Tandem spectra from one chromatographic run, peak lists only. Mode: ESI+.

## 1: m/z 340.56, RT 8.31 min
m/z, Relative intensity %
209.12, 9
210.07, 29
211.11, 5
227.16, 22
228.18, 9
276.89, 100
277.78, 4
331.44, 90
332.44, 4

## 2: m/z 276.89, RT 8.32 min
m/z, Relative intensity %
191.97, 3
210.06, 62
211.21, 14
227.25, 100
228.23, 4
267.79, 5

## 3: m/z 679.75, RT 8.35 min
m/z, Relative intensity %
209.05, 5
336.24, 7
435.41, 20
436.44, 6
452.44, 3
453.45, 6
562.53, 3
661.65, 100
662.64, 39

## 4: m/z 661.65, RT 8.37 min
m/z, Relative intensity %
209.14, 9
210.17, 9
326.30, 29
336.33, 28
337.30, 17
434.63, 5
435.44, 22
436.43, 45
437.41, 6
452.43, 66
453.55, 19
544.41, 6
561.52, 8
562.55, 59
563.59, 11
617.71, 5
643.62, 100
644.68, 24

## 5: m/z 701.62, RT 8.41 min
m/z, Relative intensity %
457.43, 2
458.45, 1
591.66, 1
657.67, 3
658.76, 2
683.63, 12
684.65, 11
701.64, 100

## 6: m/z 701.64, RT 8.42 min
m/z, Relative intensity %
457.44, 1
591.63, 2
657.62, 2
658.69, 1
683.63, 12
684.67, 5
701.64, 100

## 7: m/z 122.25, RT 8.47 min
m/z, Relative intensity %
78.88, 4
80.86, 8
101.29, 14
101.93, 100
104.93, 7
109.63, 7
110.65, 25

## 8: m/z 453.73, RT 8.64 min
m/z, Relative intensity %
210.06, 6
227.13, 3
337.35, 7
340.41, 10
389.96, 18
390.62, 8
435.42, 5
444.65, 100
445.54, 9

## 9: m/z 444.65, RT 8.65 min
m/z, Relative intensity %
209.08, 6
210.15, 16
226.20, 9
227.16, 5
228.10, 4
267.96, 3
331.54, 23
336.27, 22
337.27, 10
340.05, 10
380.99, 18
385.79, 4
394.75, 25
395.46, 14
434.81, 4
435.65, 100
436.59, 10

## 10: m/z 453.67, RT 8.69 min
m/z, Relative intensity %
210.09, 5
337.33, 7
340.40, 10
380.90, 4
390.10, 19
435.50, 3
444.66, 100
445.49, 7

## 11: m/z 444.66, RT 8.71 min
m/z, Relative intensity %
209.14, 6
210.12, 16
226.25, 9
227.17, 4
326.47, 3
331.24, 12
331.95, 8
336.35, 14
337.32, 10
339.96, 3
381.14, 18
394.80, 30
395.54, 14
435.66, 100
436.61, 7

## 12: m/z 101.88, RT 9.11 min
m/z, Relative intensity %
81.36, 89
90.34, 100
99.22, 10

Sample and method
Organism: Celastrus orbiculatus
Instrument: Thermo LTQ
Project: 20200424 Celastrace orbiculatus CBNU
Accession: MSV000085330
